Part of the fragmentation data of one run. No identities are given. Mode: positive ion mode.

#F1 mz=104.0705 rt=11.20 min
57.0337;13
58.0653;100
86.0597;13
104.0704;24

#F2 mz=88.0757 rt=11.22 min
52.0428;1
57.0656;1
60.0810;2
70.0650;65
71.0492;3
88.0754;100

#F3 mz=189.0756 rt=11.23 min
55.0544;19
66.0340;7
69.0337;47
79.0545;4
83.0493;17
84.0810;5
86.0597;10
107.0489;4
107.0603;15
111.0441;31
126.0917;8
129.0544;100
135.0440;9
148.0870;5

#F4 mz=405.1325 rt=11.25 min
108.0443;4
109.0525;43
142.0320;29
184.0420;100

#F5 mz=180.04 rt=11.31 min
56.9653;100
74.9754;1
97.9912;11
105.0336;5
116.0024;13
134.0111;1
138.0664;4
152.0625;1
153.1155;1

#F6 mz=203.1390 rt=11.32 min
56.0499;5
60.0443;1
67.0546;8
70.0650;9
84.0804;100
85.0643;3
98.0963;60
126.0917;3
130.0869;16
143.1173;24
161.1278;13
167.1173;3
172.0965;3
203.1382;84

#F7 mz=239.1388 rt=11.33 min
56.0498;12
67.0539;9
84.0804;100
110.0599;41
130.0869;20
142.0240;3
174.8575;2
193.1351;3
239.1376;46

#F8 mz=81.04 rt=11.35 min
53.9979;32
54.0343;100

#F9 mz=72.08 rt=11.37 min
50.9004;1
52.6078;1
55.0544;30
56.0498;1
57.0575;20
62.8598;1
65.5638;1
69.4434;1
70.0650;1
72.0811;100

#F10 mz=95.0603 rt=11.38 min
53.9978;100
54.0343;57
68.0497;15
86.9641;3
95.0601;86

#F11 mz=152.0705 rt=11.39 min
65.0387;23
69.0700;6
93.0335;5
94.8670;5
110.0597;100
111.0443;20
152.0714;63

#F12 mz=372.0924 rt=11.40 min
65.0388;13
73.0283;1
85.0286;2
121.0281;100
131.0335;2
196.0600;18
287.7383;2

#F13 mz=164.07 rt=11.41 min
51.0630;2
82.0139;5
91.9527;2
99.0419;2
100.0241;100
118.0348;67
119.0166;2
123.0406;11
136.0139;2
138.9321;2
141.0513;12
143.1090;2
147.0482;8
148.8610;2

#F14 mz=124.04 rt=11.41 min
82.0526;21
83.0600;100
107.0605;20
124.0422;47

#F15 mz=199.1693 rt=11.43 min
53.0023;9
55.0544;16
57.0701;1
67.0544;2
69.0700;100
71.0492;2
74.0964;2
83.0851;4
110.0346;1
111.1165;77
156.0649;2
158.1550;4
168.8707;2
181.0734;3

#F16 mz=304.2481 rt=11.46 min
53.0027;5
55.0547;10
69.0700;69
71.0492;1
83.0858;2
111.1164;100
199.1690;13

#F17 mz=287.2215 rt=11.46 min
53.0023;6
55.0547;9
69.0700;100
111.1163;79
138.0186;11
156.0297;11
210.0773;6

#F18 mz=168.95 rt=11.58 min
100.0755;30
125.1064;11
128.9529;100

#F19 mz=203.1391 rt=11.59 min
58.0651;5
67.0546;6
70.0651;9
72.0805;5
84.0804;100
98.0962;43
112.1119;27
128.9533;8
129.1380;24
130.0855;11
143.1170;17
161.1279;10
186.1128;4
203.1383;64

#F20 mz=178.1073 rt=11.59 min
58.0651;11
59.0731;4
59.9258;2
60.0810;14
73.0283;12
102.0909;23
117.9790;2
119.0338;11
178.1078;100

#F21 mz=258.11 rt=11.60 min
58.0656;3
60.0811;14
71.0731;10
86.0961;25
90.0913;2
98.9838;19
104.1075;100
123.0109;3
125.0003;32
128.0700;3
184.0731;8
212.0950;12
213.0988;33
258.1105;22

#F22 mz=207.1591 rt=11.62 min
55.0547;12
57.0701;33
78.0855;4
83.0852;6
89.0596;100
101.0965;21
107.0710;5
113.0158;5
124.0868;9
133.0860;12
142.1220;5
151.0960;7
165.1132;7

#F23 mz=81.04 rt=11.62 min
53.9977;23
54.0343;100
71.0072;4

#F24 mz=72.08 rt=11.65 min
53.0390;1
54.9008;1
55.0544;24
56.0498;2
57.0575;13
69.9245;1
72.0811;100

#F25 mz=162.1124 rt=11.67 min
57.0337;3
57.0703;10
60.0810;6
65.0387;2
67.0541;27
71.0492;2
85.0286;2
85.0645;44
95.0487;5
98.0961;7
102.0910;5
103.0387;9
116.1068;43
162.1120;100

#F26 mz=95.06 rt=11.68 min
53.9977;100
54.0342;51
68.0497;23
73.0466;3
95.0599;79

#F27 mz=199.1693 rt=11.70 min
53.0023;8
55.0547;15
57.0701;1
67.0544;1
69.0700;100
74.0964;1
83.0858;2
84.0554;1
96.0443;1
111.1164;68
158.1531;2
171.0881;2

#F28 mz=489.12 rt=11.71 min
96.0443;20
102.9614;4
112.0218;6
121.0104;18
133.0524;6
140.0161;100
149.0058;27
166.0326;56
208.0418;84
225.0697;16
271.0739;26
295.0742;8
313.0841;22

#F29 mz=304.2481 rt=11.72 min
53.0024;5
55.0544;10
57.0701;1
69.0701;73
71.0492;1
83.0852;3
111.1165;100
199.1685;13

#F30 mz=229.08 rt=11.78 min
68.0496;3
70.0649;100
86.0597;4
132.0652;12
229.0809;2

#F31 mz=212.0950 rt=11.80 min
53.0023;2
58.0653;14
59.0495;3
70.0649;1
72.0806;10
88.0753;3
90.0914;9
123.0109;12
168.0681;3
212.0959;100

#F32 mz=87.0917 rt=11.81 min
53.0391;14
58.0651;3
70.0650;100
87.0919;13

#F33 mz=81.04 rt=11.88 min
50.9268;3
53.9978;34
54.0343;100

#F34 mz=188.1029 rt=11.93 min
55.0543;5
56.0500;12
57.0701;7
60.0560;11
67.0546;16
74.0966;8
84.0804;97
85.0645;23
121.9656;8
123.9636;6
128.9529;5
144.1127;15
174.0879;9
188.1032;100

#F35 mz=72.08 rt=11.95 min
53.0389;1
55.0548;30
56.0498;2
57.0575;16
72.0811;100

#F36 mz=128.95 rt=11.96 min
56.0499;11
62.9819;3
83.0600;100
84.0810;2
128.9529;7

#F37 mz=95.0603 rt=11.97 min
53.9979;100
54.0344;54
56.0848;3
68.0497;19
95.0602;88

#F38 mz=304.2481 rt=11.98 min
53.0024;6
55.0544;12
67.0544;1
69.0701;71
71.0492;1
83.0851;3
89.0596;1
111.1165;100
199.1683;11

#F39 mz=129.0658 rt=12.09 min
56.0498;10
83.0600;100
129.0655;22

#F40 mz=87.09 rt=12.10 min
53.0390;14
58.0656;8
70.0651;100
87.0920;18

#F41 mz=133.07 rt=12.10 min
50.9935;1
64.9274;14
73.0106;3
87.0558;3
87.0750;2
88.0213;3
88.0590;3
90.0554;56
91.0519;13
91.0581;100
109.9487;16
123.9650;3

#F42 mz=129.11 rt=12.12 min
56.0499;11
83.0601;100

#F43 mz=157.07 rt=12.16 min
56.0499;4
57.0531;4
82.0477;4
82.0526;5
83.0557;6
83.0600;13
84.0576;3
84.0635;21
93.0447;4
94.0476;17
96.0639;7
110.0707;20
111.0676;15
111.0743;100

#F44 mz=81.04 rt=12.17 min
53.9977;29
54.0343;100

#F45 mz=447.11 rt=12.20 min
85.0286;2
96.0442;25
112.0218;9
128.9529;3
140.0161;100
149.0058;3
166.0322;25
182.0267;47
208.0419;19
223.8958;2
225.0697;8
254.0479;13
271.0730;34
422.4568;3

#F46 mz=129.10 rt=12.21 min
56.0499;11
83.0601;100

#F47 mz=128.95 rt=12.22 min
56.0499;10
83.0600;100

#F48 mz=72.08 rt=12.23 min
52.0235;1
53.0389;1
55.0544;30
56.0355;1
56.0498;2
56.3391;1
57.0575;17
72.0805;100

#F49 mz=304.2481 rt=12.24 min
53.0024;7
55.0544;13
69.0701;85
71.0493;1
83.0852;2
111.1165;100
199.1687;12

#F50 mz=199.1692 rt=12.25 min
53.0023;7
55.0545;17
67.0545;1
69.0701;100
71.0493;2
74.0965;1
83.0852;3
105.9078;1
111.1166;67
158.1532;2
171.0882;2
181.0735;2

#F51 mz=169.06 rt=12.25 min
62.9820;13
79.8810;2
89.9633;2
100.0755;4
100.1069;2
125.1078;4
128.9529;100
151.0485;15
152.0323;6
169.0603;3

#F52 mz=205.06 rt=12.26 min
51.0235;2
53.0390;8
87.0442;7
96.0444;2
104.0491;32
105.0448;2
131.0605;66
132.0439;20
149.0231;2
159.0549;100
161.0716;4
177.0669;10
187.0506;47
205.0600;53

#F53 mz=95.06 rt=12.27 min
53.9979;98
54.0340;52
68.0497;17
95.0602;100

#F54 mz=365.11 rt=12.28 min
185.0431;72
197.9323;8
203.0520;100

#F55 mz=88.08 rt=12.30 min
53.0389;3
60.0810;3
70.0650;100
71.0492;4

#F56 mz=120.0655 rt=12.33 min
55.9726;4
56.0498;75
74.0601;100
88.0510;5
102.0548;23
102.0910;10

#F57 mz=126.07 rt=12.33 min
81.0447;50
95.0232;25
109.0396;100
109.0753;36

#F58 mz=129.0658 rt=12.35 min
56.0499;10
83.0601;100
129.0655;21

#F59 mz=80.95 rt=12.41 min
53.9977;19
54.0343;100
70.0794;4
80.9479;19

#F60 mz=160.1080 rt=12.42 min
55.0545;33
56.0499;9
59.0494;7
60.0560;13
72.0805;2
82.0653;6
83.0495;7
99.8584;1
100.0757;51
101.0600;46
118.0860;5
143.0814;2
143.8866;1
160.1084;100

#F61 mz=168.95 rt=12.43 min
62.9819;8
100.0755;7
128.9528;100
151.0484;28
152.0322;11

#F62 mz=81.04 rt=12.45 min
53.9977;23
54.0343;100

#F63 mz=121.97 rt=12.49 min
50.9403;4
56.9296;5
61.0397;4
80.9480;100
93.9111;5
95.0601;13
107.0730;5

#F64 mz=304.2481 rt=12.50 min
53.0024;7
55.0544;11
69.0701;71
71.0492;2
83.0851;2
111.1165;100
199.1687;11

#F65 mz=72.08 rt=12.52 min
53.0389;1
55.0544;30
56.0498;1
57.0575;17
72.0811;100

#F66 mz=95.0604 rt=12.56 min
53.9978;100
54.0343;52
68.0497;16
95.0600;85

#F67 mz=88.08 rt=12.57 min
53.0389;3
60.0810;4
70.0650;100
71.0492;3
71.0685;6

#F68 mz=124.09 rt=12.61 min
81.9371;5
82.9445;11
83.0600;11
95.0610;4
103.9454;6
124.0866;100

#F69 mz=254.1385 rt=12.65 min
50.9717;6
62.9819;6
117.0703;25
128.9527;100
163.0755;7
191.1068;9
193.9395;7
210.8331;7
219.1030;10

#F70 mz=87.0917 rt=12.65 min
53.0390;12
58.0651;4
65.0034;1
70.0651;100
87.0914;15

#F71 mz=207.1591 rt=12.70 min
53.0027;5
55.0543;4
57.0702;37
89.0596;100
101.0964;18
107.0709;6
124.0868;8
130.0854;5
133.0859;17
145.1223;5
151.0977;18
165.1131;7

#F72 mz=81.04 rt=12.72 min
53.9977;28
54.0343;100

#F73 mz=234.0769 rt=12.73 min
62.9294;52
91.0544;9
112.0725;6
114.9385;5
125.9093;6
137.0594;6
144.9927;57
159.1615;5
176.8726;6
187.8830;100
210.8995;67
217.1050;9
234.0778;64

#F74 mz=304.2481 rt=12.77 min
53.0025;5
55.0544;10
69.0701;72
83.0852;3
111.1165;100
164.9302;3
199.1685;13

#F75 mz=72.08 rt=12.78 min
53.0389;1
55.0544;32
56.0498;3
57.0575;17
63.9104;1
72.0805;100

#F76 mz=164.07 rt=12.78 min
55.9842;3
56.0498;4
73.9262;2
82.0139;4
83.0493;3
100.0242;100
102.0548;4
118.0348;55
123.0406;12
141.0513;9
141.8957;3
146.0822;4

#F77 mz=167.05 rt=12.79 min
50.9603;2
91.0354;2
108.0113;17
126.0218;100
146.8775;2

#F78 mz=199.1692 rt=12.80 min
53.0024;13
55.0547;19
57.0701;1
62.9753;1
64.0196;1
67.0545;2
69.0700;100
70.9120;1
71.0492;2
74.0965;2
83.0852;6
111.1164;73
193.8217;2

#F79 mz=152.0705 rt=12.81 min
52.9632;5
65.0387;8
69.0700;13
110.0596;100
111.0443;27
124.9752;7
149.0662;6
152.0706;71

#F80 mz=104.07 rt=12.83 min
58.0652;50
62.9821;100
86.0597;7
104.0712;17

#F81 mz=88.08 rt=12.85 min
53.0027;2
53.0389;4
70.0650;100
71.0492;3
71.0685;4

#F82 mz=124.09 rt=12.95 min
83.0600;26
86.8688;6
96.0444;38
124.0868;100

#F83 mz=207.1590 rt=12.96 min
55.0543;9
57.0701;31
60.0166;4
83.0601;5
89.0596;100
101.0965;20
124.0868;9
126.1119;5
133.0860;11
151.0960;9
156.0188;5
169.9016;5
207.1596;5

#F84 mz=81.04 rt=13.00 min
53.9977;28
54.0343;100
55.9211;4
63.9060;4

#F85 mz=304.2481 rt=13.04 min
53.0025;5
55.0545;11
69.0701;68
83.0859;1
111.1165;100
199.1685;10

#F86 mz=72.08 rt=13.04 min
53.0390;1
55.0544;29
56.0498;2
57.0574;17
72.0805;100

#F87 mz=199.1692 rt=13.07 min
53.0025;9
55.0544;15
57.0701;2
67.0544;2
69.0700;100
71.0492;2
74.0964;2
83.0859;2
103.8771;2
111.1165;64
111.8499;1
158.1550;2
171.0881;3
181.0711;2

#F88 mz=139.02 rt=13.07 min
56.9652;100
62.9237;2
70.0655;4
97.9911;2
98.0961;5
109.0764;3
111.0554;3
111.0920;12

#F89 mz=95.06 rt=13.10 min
53.9978;100
54.0343;43
68.0492;17
95.0602;89

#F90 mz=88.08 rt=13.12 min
53.0023;2
53.0389;5
60.0810;2
62.9781;2
68.0497;2
70.0650;100
71.0492;4
71.0685;4
74.9427;2

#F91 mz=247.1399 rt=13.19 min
70.0651;100
116.0711;18
124.0867;8
158.0927;4
247.1402;58

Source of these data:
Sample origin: Homo sapiens
MS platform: Q Exactive
Study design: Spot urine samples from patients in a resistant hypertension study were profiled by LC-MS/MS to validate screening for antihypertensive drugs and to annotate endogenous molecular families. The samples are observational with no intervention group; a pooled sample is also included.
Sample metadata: extract: chloroform/methanol/water (1:3:1); method: pHILIC, Q Exactive, positive mode MS/MS; clinical group: resistant hypertension patients; smoking: NonSmoker; material: urine
Study: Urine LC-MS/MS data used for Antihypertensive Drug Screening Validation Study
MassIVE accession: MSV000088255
